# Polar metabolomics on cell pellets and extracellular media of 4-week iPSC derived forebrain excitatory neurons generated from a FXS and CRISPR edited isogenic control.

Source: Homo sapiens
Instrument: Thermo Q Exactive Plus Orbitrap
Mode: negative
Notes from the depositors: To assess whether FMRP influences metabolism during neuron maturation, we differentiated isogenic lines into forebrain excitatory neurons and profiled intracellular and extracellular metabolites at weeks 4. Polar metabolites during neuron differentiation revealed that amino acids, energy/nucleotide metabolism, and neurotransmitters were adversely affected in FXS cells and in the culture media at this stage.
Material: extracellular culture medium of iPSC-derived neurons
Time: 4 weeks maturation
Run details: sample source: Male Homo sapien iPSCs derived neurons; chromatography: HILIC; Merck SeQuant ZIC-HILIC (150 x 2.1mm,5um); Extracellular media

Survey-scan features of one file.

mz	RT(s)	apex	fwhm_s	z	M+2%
266.116	162	8.3e5	9	-	-
214.109	162	8.0e5	34	-	-
195.067	162	7.9e5	34	-	-
246.100	162	7.8e5	3	-	-
106.016	162	7.6e5	34	-	-
249.089	162	7.5e5	10	-	-
92.013	162	7.5e5	34	-	-
282.111	162	7.4e5	14	-	-
220.084	162	7.4e5	12	-	-
198.042	162	7.1e5	34	-	-
227.068	162	7.1e5	3	-	-
239.069	162	6.7e5	12	-	-
271.095	162	6.6e5	3	-	-
167.057	162	6.5e5	37	-	-
180.041	162	6.3e5	64	-	-
226.110	162	6.3e5	3	-	-
226.084	162	6.3e5	3	-	-
176.093	162	6.2e5	35	-	-
296.127	162	6.0e5	6	-	-
238.085	162	5.8e5	12	-	-
235.074	162	5.7e5	6	-	-
258.100	162	5.7e5	13	-	-
265.121	162	5.7e5	3	-	-
242.068	162	5.6e5	3	-	-
105.032	162	5.6e5	33	-	-
259.095	162	5.6e5	24	-	-
268.096	162	5.6e5	14	-	-
163.025	162	5.5e5	35	-	-
162.041	162	5.5e5	14	-	-
257.079	162	5.5e5	14	-	-
241.121	162	5.4e5	14	-	-
280.096	162	5.1e5	13	-	-
221.068	162	5.1e5	3	-	-
252.090	162	4.9e5	4	-	-
285.111	162	4.9e5	26	-	-
244.120	162	4.9e5	20	-	-
276.101	162	4.8e5	10	-	-
227.094	162	4.8e5	22	-	-
263.105	162	4.8e5	7	-	-
147.075	162	4.8e5	34	-	-
256.084	162	4.7e5	24	-	-
260.116	162	4.5e5	4	-	-
250.085	162	4.4e5	13	-	-
279.100	162	4.4e5	7	-	-
245.079	162	4.4e5	11	-	-
214.092	162	4.4e5	6	-	-
238.110	162	4.0e5	4	-	-
121.998	162	4.0e5	6	-	-
147.038	162	3.9e5	8	-	-
270.100	162	3.9e5	6	-	-
205.092	162	3.7e5	20	-	-
321.122	162	3.7e5	4	-	-
250.094	162	3.4e5	7	-	-
251.069	162	3.4e5	4	-	-
243.063	162	3.4e5	4	-	-
287.127	162	3.4e5	8	-	-
169.061	162	3.3e5	6	-	-
290.116	162	3.2e5	20	-	-
223.083	162	3.2e5	14	-	-
293.127	162	3.2e5	7	-	-
229.109	162	3.2e5	7	-	-
309.122	162	3.1e5	4	-	-
228.053	162	3.1e5	4	-	-
255.064	162	3.0e5	4	-	-
307.106	162	3.0e5	7	-	-
298.106	162	3.0e5	58	-	-
286.106	162	2.9e5	10	-	-
258.111	162	2.9e5	7	-	-
235.083	162	2.9e5	16	-	-
259.131	162	2.8e5	4	-	-
322.143	162	2.8e5	4	-	-
266.080	162	2.7e5	4	-	-
272.116	162	2.7e5	7	-	-
242.116	162	2.7e5	4	-	-
275.090	162	2.6e5	4	-	-
242.080	162	2.6e5	4	-	-
398.060	163	3.3e5	40	-	-
398.066	163	3.3e5	17	-	-
215.068	165	6.9e5	34	-	-
234.063	165	2.8e5	7	-	-
274.095	165	2.3e5	4	-	-
336.132	165	5.2e5	24	1	-
215.105	166	6.1e5	34	-	-
176.065	166	5.2e5	35	-	-
126.066	166	3.4e5	21	-	-
176.082	168	1.3e6	35	-	-
149.054	168	8.1e5	35	-	-
188.082	168	7.2e5	33	-	-
106.044	168	6.1e5	6	-	-
149.071	168	5.6e5	37	-	-
188.065	168	3.3e5	9	-	-
206.057	168	2.7e5	9	-	-
162.030	169	1.4e6	34	-	-
94.040	169	1.1e6	35	-	-
135.038	169	7.9e5	35	-	-
178.073	169	7.9e5	35	-	-
106.036	169	6.8e5	10	-	-
188.046	169	6.4e5	21	-	-
155.045	169	6.1e5	34	-	-
134.059	169	6.0e5	34	-	-
137.058	169	5.8e5	34	-	-
148.014	169	5.1e5	33	-	-
103.029	169	5.0e5	35	-	-
96.019	169	4.6e5	34	-	-
121.998	169	4.5e5	6	-	-
245.116	169	4.1e5	34	-	-
148.087	169	3.9e5	24	-	-
103.015	169	3.9e5	10	-	-
174.049	169	3.6e5	20	-	-
208.062	169	3.6e5	20	-	-
108.008	169	3.1e5	7	-	-
178.098	169	3.0e5	7	-	-
122.043	169	2.8e5	6	-	-
120.027	169	2.2e5	6	-	-
80.000	170	8.6e5	17	-	-
119.043	170	7.6e5	35	-	-
84.019	170	7.5e5	34	-	-
131.060	170	5.7e5	31	-	-
153.066	170	5.3e5	65	-	-
165.066	170	4.5e5	28	-	-
181.072	170	3.9e5	18	-	-
185.057	170	3.5e5	20	-	-
102.008	170	3.5e5	9	-	-
84.044	170	3.4e5	28	-	-
173.057	170	3.4e5	9	-	-
106.075	170	3.0e5	10	-	-
178.025	170	2.8e5	9	-	-
79.016	170	2.8e5	13	-	-
161.054	170	2.7e5	9	-	-
80.024	172	3.1e5	13	-	-
126.935	173	2.6e5	11	-	-
145.039	175	3.4e5	7	-	-
83.000	175	2.9e5	11	-	-
131.009	175	2.6e5	13	-	-
203.076	175	2.5e5	6	-	-
222.099	176	1.4e6	18	-	-
194.104	176	7.9e5	18	-	-
101.023	176	2.9e5	10	-	-
126.055	176	2.2e5	7	-	-
209.058	176	2.2e5	13	-	-
112.984	177	4.0e5	40	-	-
139.061	179	4.5e5	34	-	-
83.032	179	4.4e5	27	-	-
106.033	179	3.8e5	6	-	-
156.041	179	3.8e5	45	-	-
121.998	179	3.2e5	7	-	-
106.029	179	3.1e5	10	-	-
209.067	179	3.1e5	11	-	-
205.109	179	2.9e5	9	-	-
124.027	179	2.6e5	6	-	-
178.098	179	2.5e5	6	-	-
202.109	180	2.6e5	7	-	-
203.068	180	2.5e5	9	-	-
211.062	182	3.3e5	7	-	-
153.041	182	2.9e5	6	-	-
188.065	182	2.5e5	11	-	-
202.062	182	2.5e5	6	-	-
173.057	182	2.4e5	6	-	-
214.092	183	3.2e5	14	-	-
142.061	183	3.0e5	20	-	-
129.032	183	2.7e5	11	-	-
121.029	186	5.0e5	10	-	-
135.011	187	2.4e5	7	-	-
80.000	189	7.6e5	17	-	-
107.011	189	3.3e5	7	-	-
162.054	189	2.7e5	6	-	-
143.082	189	2.4e5	13	-	-
82.048	189	2.3e5	10	-	-
73.028	190	2.1e5	11	-	-
106.043	192	6.4e5	18	-	-
147.038	192	3.1e5	7	-	-
121.998	192	2.8e5	9	-	-
128.932	193	7.5e5	14	-	-
132.029	193	5.8e5	14	-	-
127.014	193	5.4e5	16	-	-
101.982	193	4.8e5	9	-	-
126.935	195	9.2e5	16	-	-
145.059	195	4.6e5	20	-	-
147.043	195	3.3e5	9	-	-
178.098	195	2.9e5	7	-	-
142.050	195	2.5e5	7	-	-
310.143	195	2.3e5	37	-	-
117.055	196	4.8e5	23	-	-
163.050	196	4.7e5	20	-	-
209.067	196	4.1e5	17	-	-
173.065	196	3.9e5	14	-	-
126.066	196	3.7e5	9	-	-
102.009	196	3.5e5	9	-	-
151.025	196	3.5e5	27	-	-
204.077	196	3.2e5	9	-	-
115.014	197	1.4e6	16	-	-
151.061	197	1.3e6	87	-	-
189.041	197	9.9e5	21	-	-
100.003	197	9.6e5	14	-	-
121.027	197	9.4e5	16	-	-
158.054	197	8.7e5	20	-	-
121.003	197	6.9e5	16	-	-
112.003	197	4.8e5	16	-	-
179.093	197	4.8e5	13	-	-
154.025	197	4.3e5	13	-	-
